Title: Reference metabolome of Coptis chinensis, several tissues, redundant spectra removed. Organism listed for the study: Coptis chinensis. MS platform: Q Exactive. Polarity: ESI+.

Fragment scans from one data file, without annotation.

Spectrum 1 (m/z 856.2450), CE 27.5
<290.0808, 10>
<302.0814, 3>
<304.0604, 8>
<318.0759, 12>
<319.0838, 55>
<320.0872, 5>
<321.0917, 2>
<334.1072, 100>
<335.1107, 8>
<336.1173, 5>

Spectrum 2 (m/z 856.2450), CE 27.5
<290.0808, 10>
<302.0814, 3>
<304.0604, 8>
<318.0759, 12>
<319.0838, 55>
<320.0872, 5>
<321.0917, 2>
<334.1072, 100>
<335.1107, 8>
<336.1173, 5>

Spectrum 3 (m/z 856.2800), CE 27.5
<290.0812, 10>
<292.0963, 1>
<302.0807, 2>
<304.0602, 10>
<318.0758, 12>
<319.0838, 55>
<320.0891, 6>
<321.0991, 6>
<334.1071, 100>
<335.1114, 5>
<336.1227, 32>
<856.2835, 50>

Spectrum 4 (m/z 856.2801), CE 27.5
<290.0810, 9>
<302.0806, 2>
<304.0600, 11>
<318.0760, 11>
<319.0839, 52>
<320.0884, 3>
<321.0976, 3>
<334.1073, 100>
<335.1105, 2>
<336.1223, 13>
<856.2823, 40>

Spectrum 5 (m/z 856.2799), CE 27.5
<290.0812, 11>
<292.0964, 6>
<302.0812, 2>
<304.0610, 8>
<304.0983, 1>
<306.0754, 1>
<318.0757, 13>
<319.0839, 56>
<320.0910, 8>
<321.0996, 20>
<334.1073, 100>
<335.1108, 2>
<336.1229, 77>
<856.2835, 44>

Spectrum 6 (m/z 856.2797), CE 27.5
<290.0810, 10>
<302.0800, 3>
<304.0604, 7>
<318.0758, 13>
<319.0837, 57>
<320.0895, 1>
<334.1070, 100>
<336.1229, 3>
<856.2808, 45>

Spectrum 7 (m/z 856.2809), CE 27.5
<91.0545, 1>
<137.0591, 2>
<290.0810, 5>
<304.0610, 3>
<318.0756, 5>
<319.0839, 34>
<320.0916, 7>
<321.0984, 4>
<322.1076, 13>
<334.1073, 100>
<335.1106, 3>
<336.1228, 17>
<367.1206, 1>
<386.1024, 2>
<540.1681, 2>
<702.2199, 1>
<856.2836, 56>

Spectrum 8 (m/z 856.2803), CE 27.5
<290.0807, 10>
<302.0804, 3>
<304.0603, 9>
<318.0756, 12>
<319.0838, 57>
<320.0894, 2>
<334.1072, 100>
<336.1226, 2>
<856.2805, 39>

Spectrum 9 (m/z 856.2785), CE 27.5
<290.0807, 10>
<302.0810, 2>
<304.0600, 9>
<318.0764, 13>
<319.0838, 56>
<320.0881, 6>
<321.0934, 2>
<334.1073, 100>
<335.1100, 10>
<336.1182, 6>
<856.2841, 38>

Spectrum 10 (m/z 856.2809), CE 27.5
<91.0545, 1>
<137.0591, 2>
<290.0810, 5>
<304.0610, 3>
<318.0756, 5>
<319.0839, 34>
<320.0916, 7>
<321.0984, 4>
<322.1076, 13>
<334.1073, 100>
<335.1106, 3>
<336.1228, 17>
<367.1206, 1>
<386.1024, 2>
<540.1681, 2>
<702.2199, 1>
<856.2836, 56>

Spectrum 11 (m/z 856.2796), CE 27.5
<290.0810, 9>
<292.0967, 4>
<302.0814, 3>
<304.0604, 8>
<306.0751, 1>
<318.0760, 14>
<319.0838, 52>
<320.0910, 7>
<321.0991, 12>
<334.1072, 100>
<335.1100, 2>
<336.1228, 63>
<856.2821, 41>

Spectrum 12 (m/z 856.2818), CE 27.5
<290.0812, 10>
<292.0978, 2>
<302.0815, 2>
<304.0608, 7>
<318.0757, 13>
<319.0838, 58>
<320.0896, 6>
<321.0970, 4>
<334.1072, 100>
<335.1119, 4>
<336.1224, 21>
<856.2762, 43>

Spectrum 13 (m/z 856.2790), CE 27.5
<290.0810, 10>
<302.0805, 2>
<304.0605, 10>
<318.0760, 11>
<319.0838, 53>
<320.0888, 3>
<321.0931, 1>
<334.1072, 100>
<335.1105, 4>
<336.1194, 4>
<856.2835, 40>

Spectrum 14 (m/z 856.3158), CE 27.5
<290.0810, 3>
<292.0966, 5>
<304.0604, 3>
<306.0762, 1>
<318.0764, 4>
<319.0837, 16>
<320.0908, 12>
<321.0995, 17>
<334.1072, 30>
<335.1106, 4>
<336.1227, 100>

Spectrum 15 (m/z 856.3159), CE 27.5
<292.0964, 8>
<306.0751, 2>
<319.0836, 5>
<320.0911, 11>
<321.0992, 23>
<334.1071, 10>
<335.1098, 5>
<336.1227, 100>
<856.3089, 13>

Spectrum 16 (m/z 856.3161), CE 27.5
<292.0966, 8>
<304.0964, 2>
<306.0764, 3>
<319.0835, 3>
<320.0909, 11>
<321.0992, 26>
<334.1075, 5>
<335.1107, 4>
<336.1227, 100>
<856.3120, 9>

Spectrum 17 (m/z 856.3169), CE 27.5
<290.0813, 2>
<292.0960, 2>
<304.0612, 2>
<308.1276, 1>
<318.0757, 3>
<319.0839, 10>
<320.0912, 11>
<321.0990, 6>
<322.1051, 1>
<334.1074, 19>
<335.1110, 2>
<336.1228, 100>
<856.3151, 16>

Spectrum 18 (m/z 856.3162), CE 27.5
<290.0809, 3>
<292.0968, 7>
<304.0604, 2>
<306.0761, 1>
<318.0763, 3>
<319.0836, 15>
<320.0909, 15>
<321.0991, 19>
<334.1071, 27>
<335.1108, 3>
<336.1227, 100>

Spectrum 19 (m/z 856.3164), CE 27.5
<292.0965, 10>
<304.0963, 1>
<306.0754, 3>
<318.0747, 1>
<319.0837, 6>
<320.0911, 12>
<321.0994, 26>
<334.1072, 9>
<335.1096, 3>
<336.1227, 100>
<856.3134, 16>

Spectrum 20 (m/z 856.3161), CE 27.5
<292.0966, 8>
<304.0971, 1>
<306.0762, 3>
<319.0838, 4>
<320.0914, 10>
<321.0996, 26>
<334.1074, 6>
<335.1115, 1>
<336.1229, 100>
<856.3126, 9>

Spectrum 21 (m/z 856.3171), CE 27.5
<290.0804, 1>
<292.0964, 9>
<304.0602, 1>
<304.0969, 2>
<306.0756, 3>
<318.0776, 1>
<319.0835, 7>
<320.0916, 12>
<321.0993, 29>
<334.1071, 11>
<335.1112, 2>
<336.1228, 100>
<856.3100, 18>

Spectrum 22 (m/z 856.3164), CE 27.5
<292.0966, 8>
<304.0952, 1>
<306.0761, 2>
<319.0833, 2>
<320.0910, 10>
<321.0994, 24>
<334.1071, 4>
<335.1111, 3>
<336.1227, 100>
<856.3132, 9>

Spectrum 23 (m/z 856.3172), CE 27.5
<290.0810, 3>
<292.0967, 5>
<304.0608, 2>
<306.0752, 2>
<318.0771, 3>
<319.0838, 15>
<320.0910, 11>
<321.0992, 15>
<334.1071, 26>
<336.1228, 100>

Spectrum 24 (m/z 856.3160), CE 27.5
<292.0968, 6>
<304.0598, 1>
<306.0761, 2>
<318.0759, 1>
<319.0832, 7>
<320.0904, 12>
<321.0994, 18>
<334.1072, 11>
<335.1111, 5>
<336.1227, 100>
<856.3099, 14>

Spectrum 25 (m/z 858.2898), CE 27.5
<60.0452, 4>
<60.0816, 3>
<91.0548, 45>
<199.0394, 1>
<215.0339, 32>
<216.0415, 1>
<263.0702, 7>
<281.0807, 3>
<290.0549, 2>
<291.0652, 48>
<303.0656, 1>
<308.0679, 4>
<309.0757, 100>
<320.0914, 3>
<321.0754, 6>
<381.1110, 1>
<399.1226, 11>
<427.1186, 10>
<563.1697, 22>

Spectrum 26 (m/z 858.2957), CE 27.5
<290.0807, 9>
<302.0811, 2>
<304.0599, 7>
<318.0758, 10>
<319.0838, 47>
<320.0912, 9>
<334.1072, 100>
<335.1100, 1>
<336.1187, 2>
<338.1360, 1>
<538.1842, 1>
<858.2967, 54>

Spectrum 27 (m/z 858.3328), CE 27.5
<294.1139, 6>
<308.0909, 7>
<319.0830, 12>
<320.0909, 22>
<321.0952, 9>
<322.1055, 13>
<323.1154, 22>
<334.1074, 22>
<335.1116, 11>
<336.1223, 33>
<337.1265, 19>
<338.1382, 64>
<352.1585, 4>
<488.1739, 4>
<650.2436, 5>
<652.2545, 5>
<664.2559, 5>
<666.2422, 4>
<680.2519, 9>
<694.2597, 7>
<696.2799, 14>
<858.3282, 100>

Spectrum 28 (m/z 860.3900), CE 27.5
<69.0343, 100>
<86.0606, 4>
<104.0712, 1>
<155.0702, 19>
<241.1068, 6>
<327.1436, 5>
<344.1710, 1>
<345.1562, 1>
<413.1819, 1>
<430.2063, 2>
<516.2431, 1>
<860.3919, 4>

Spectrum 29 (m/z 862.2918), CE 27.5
<290.0807, 7>
<302.0814, 2>
<304.0601, 7>
<318.0760, 10>
<319.0838, 51>
<334.1072, 100>
<335.1111, 3>
<862.2910, 47>

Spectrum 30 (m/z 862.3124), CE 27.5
<85.0291, 2>
<99.0446, 2>
<266.0811, 1>
<279.0882, 1>
<294.0763, 5>
<295.0836, 2>
<306.0767, 1>
<308.0555, 7>
<310.1069, 2>
<323.0790, 17>
<338.1022, 100>
<374.1014, 2>
<392.1510, 2>
<418.1301, 2>
<500.1554, 38>
<682.2505, 5>
<700.2615, 2>
<844.3029, 3>
<862.3145, 6>

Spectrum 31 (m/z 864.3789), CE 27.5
<292.0971, 3>
<319.0827, 3>
<320.0920, 7>
<321.0995, 10>
<334.1068, 8>
<336.1229, 100>
<864.3809, 39>

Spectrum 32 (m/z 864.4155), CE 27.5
<292.0961, 8>
<304.0965, 1>
<306.0750, 2>
<320.0912, 7>
<321.0995, 28>
<336.1228, 100>
<864.4161, 50>

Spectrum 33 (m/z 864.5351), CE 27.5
<62.0610, 14>
<64.0890, 2>
<67.0551, 2>
<71.0863, 9>
<83.0863, 3>
<85.1015, 5>
<89.0601, 2>
<95.0860, 4>
<97.1021, 2>
<98.9846, 2>
<109.1012, 4>
<155.0105, 4>
<239.2354, 3>
<282.2789, 9>
<313.2737, 93>
<354.0224, 2>
<394.1736, 2>
<436.2813, 23>
<444.8862, 2>
<454.2923, 100>
<726.0222, 2>

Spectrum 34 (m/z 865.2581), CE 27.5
<257.0707, 3>
<278.0792, 4>
<291.0884, 5>
<306.0763, 28>
<307.0829, 12>
<318.0743, 3>
<319.0847, 15>
<320.0556, 7>
<321.0966, 4>
<322.0699, 5>
<322.1074, 12>
<334.1088, 20>
<335.0782, 11>
<346.3880, 3>
<350.1030, 22>
<468.1085, 4>
<482.1202, 4>
<483.1341, 5>
<499.1145, 4>
<514.1507, 25>
<865.2587, 100>

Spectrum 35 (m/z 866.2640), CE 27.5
<290.0813, 11>
<302.0809, 3>
<304.0602, 11>
<318.0760, 11>
<319.0839, 55>
<320.0919, 3>
<334.1073, 100>
<866.2649, 40>

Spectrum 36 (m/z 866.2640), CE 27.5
<290.0813, 11>
<302.0809, 3>
<304.0602, 11>
<318.0760, 11>
<319.0839, 55>
<320.0919, 3>
<334.1073, 100>
<866.2649, 40>

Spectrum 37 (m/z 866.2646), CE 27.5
<290.0807, 10>
<302.0814, 3>
<304.0605, 10>
<318.0758, 12>
<319.0838, 57>
<334.1071, 100>
<866.2641, 39>

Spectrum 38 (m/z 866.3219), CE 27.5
<290.0809, 7>
<302.0813, 2>
<304.0600, 7>
<318.0761, 8>
<319.0838, 39>
<320.0912, 3>
<334.1072, 100>
<336.1223, 3>
<866.3226, 16>

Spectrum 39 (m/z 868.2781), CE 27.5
<290.0810, 9>
<302.0811, 3>
<304.0602, 9>
<318.0758, 12>
<319.0839, 51>
<320.0915, 4>
<334.1073, 100>
<335.1123, 1>
<336.1226, 2>
<350.1028, 2>
<868.2825, 35>

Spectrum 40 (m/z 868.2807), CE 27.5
<290.0808, 10>
<302.0816, 3>
<304.0602, 9>
<318.0758, 13>
<319.0838, 49>
<320.0898, 1>
<334.1072, 100>
<868.2814, 28>

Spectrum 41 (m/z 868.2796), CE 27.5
<290.0810, 1>
<292.0963, 4>
<304.0602, 1>
<318.0766, 2>
<319.0841, 5>
<320.0916, 100>
<334.1072, 9>
<336.1195, 1>
<868.2856, 12>

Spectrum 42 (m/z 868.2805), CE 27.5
<292.0965, 4>
<319.0830, 2>
<320.0916, 100>
<334.1073, 4>
<336.1220, 2>
<868.2795, 9>

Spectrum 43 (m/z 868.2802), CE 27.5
<137.0605, 1>
<290.0809, 11>
<302.0809, 3>
<304.0606, 11>
<318.0757, 11>
<319.0840, 53>
<320.0916, 2>
<334.1073, 100>
<868.2798, 37>

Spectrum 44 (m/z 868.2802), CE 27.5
<137.0605, 1>
<290.0809, 11>
<302.0809, 3>
<304.0606, 11>
<318.0757, 11>
<319.0840, 53>
<320.0916, 2>
<334.1073, 100>
<868.2798, 37>

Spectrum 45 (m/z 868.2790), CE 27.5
<290.0806, 2>
<292.0962, 3>
<304.0609, 1>
<318.0761, 3>
<319.0839, 10>
<320.0916, 100>
<334.1072, 19>
<335.1117, 1>

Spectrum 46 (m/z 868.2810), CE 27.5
<290.0806, 9>
<302.0817, 3>
<304.0605, 10>
<318.0763, 12>
<319.0837, 48>
<334.1071, 100>
<868.2802, 31>

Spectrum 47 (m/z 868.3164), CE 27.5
<290.0807, 10>
<302.0800, 2>
<304.0604, 8>
<318.0757, 12>
<319.0837, 54>
<334.1071, 100>
<868.3167, 43>

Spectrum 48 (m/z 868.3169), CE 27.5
<290.0808, 9>
<302.0805, 2>
<304.0602, 8>
<318.0758, 10>
<319.0838, 53>
<320.0903, 2>
<334.1072, 100>
<336.1228, 1>
<868.3165, 53>

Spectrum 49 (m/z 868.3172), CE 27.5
<290.0812, 10>
<302.0799, 3>
<304.0603, 8>
<318.0760, 11>
<319.0841, 52>
<320.0909, 1>
<334.1075, 100>
<336.1227, 2>
<868.3174, 46>

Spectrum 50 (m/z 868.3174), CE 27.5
<290.0810, 9>
<302.0813, 2>
<304.0603, 8>
<318.0760, 10>
<319.0839, 54>
<320.0918, 5>
<334.1073, 100>
<336.1213, 2>
<868.3163, 55>

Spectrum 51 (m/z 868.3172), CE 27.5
<290.0812, 10>
<302.0799, 3>
<304.0603, 8>
<318.0760, 11>
<319.0841, 52>
<320.0909, 1>
<334.1075, 100>
<336.1227, 2>
<868.3174, 46>

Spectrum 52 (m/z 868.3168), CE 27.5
<290.0810, 9>
<292.0973, 2>
<302.0820, 3>
<304.0605, 8>
<318.0762, 12>
<319.0839, 58>
<320.0917, 64>
<334.1073, 100>
<868.3148, 58>

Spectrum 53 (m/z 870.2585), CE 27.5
<290.0810, 10>
<302.0811, 3>
<304.0602, 9>
<306.0763, 2>
<318.0763, 12>
<319.0838, 56>
<320.0911, 11>
<321.0968, 4>
<334.1073, 100>
<335.0774, 5>
<335.1100, 4>
<336.1222, 12>
<350.1021, 15>
<870.2620, 43>

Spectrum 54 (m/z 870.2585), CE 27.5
<290.0810, 10>
<302.0811, 3>
<304.0602, 9>
<306.0763, 2>
<318.0763, 12>
<319.0838, 56>
<320.0911, 11>
<321.0968, 4>
<334.1073, 100>
<335.0774, 5>
<335.1100, 4>
<336.1222, 12>
<350.1021, 15>
<870.2620, 43>

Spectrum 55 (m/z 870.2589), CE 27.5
<290.0813, 10>
<292.0967, 4>
<302.0799, 2>
<304.0606, 9>
<306.0765, 3>
<318.0757, 12>
<319.0837, 52>
<320.0555, 2>
<320.0911, 9>
<321.0993, 8>
<334.1072, 100>
<335.0783, 8>
<335.1130, 2>
<336.1228, 32>
<350.1021, 24>
<350.1374, 2>
<870.2634, 46>

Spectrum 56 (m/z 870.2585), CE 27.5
<290.0810, 10>
<302.0811, 3>
<304.0602, 9>
<306.0763, 2>
<318.0763, 12>
<319.0838, 56>
<320.0911, 11>
<321.0968, 4>
<334.1073, 100>
<335.0774, 5>
<335.1100, 4>
<336.1222, 12>
<350.1021, 15>
<870.2620, 43>

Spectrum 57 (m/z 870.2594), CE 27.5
<167.0701, 3>
<191.0704, 2>
<199.0750, 1>
<289.0865, 2>
<290.0804, 9>
<292.0970, 2>
<302.0811, 3>
<304.0602, 9>
<318.0761, 13>
<319.0838, 53>
<320.0916, 66>
<321.1105, 2>
<334.1072, 100>
<335.0780, 1>
<336.1224, 3>
<350.1022, 3>
<353.1381, 4>
<413.1574, 1>
<870.2682, 42>

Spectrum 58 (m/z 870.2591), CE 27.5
<290.0812, 10>
<302.0813, 3>
<304.0602, 9>
<306.0766, 1>
<318.0756, 13>
<319.0838, 53>
<320.0907, 7>
<334.1072, 100>
<335.0782, 4>
<335.1123, 1>
<336.1222, 6>
<350.1019, 10>
<870.2614, 42>

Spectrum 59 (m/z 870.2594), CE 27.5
<290.0809, 12>
<302.0807, 3>
<304.0604, 10>
<318.0760, 12>
<319.0838, 57>
<320.0919, 8>
<322.1074, 1>
<334.1073, 100>
<336.1227, 4>
<870.2603, 46>

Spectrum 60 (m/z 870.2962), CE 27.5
<290.0811, 10>
<302.0803, 3>
<304.0602, 9>
<318.0760, 14>
<319.0839, 56>
<320.0916, 6>
<321.0960, 4>
<334.1073, 100>
<336.1227, 6>
<870.2978, 42>
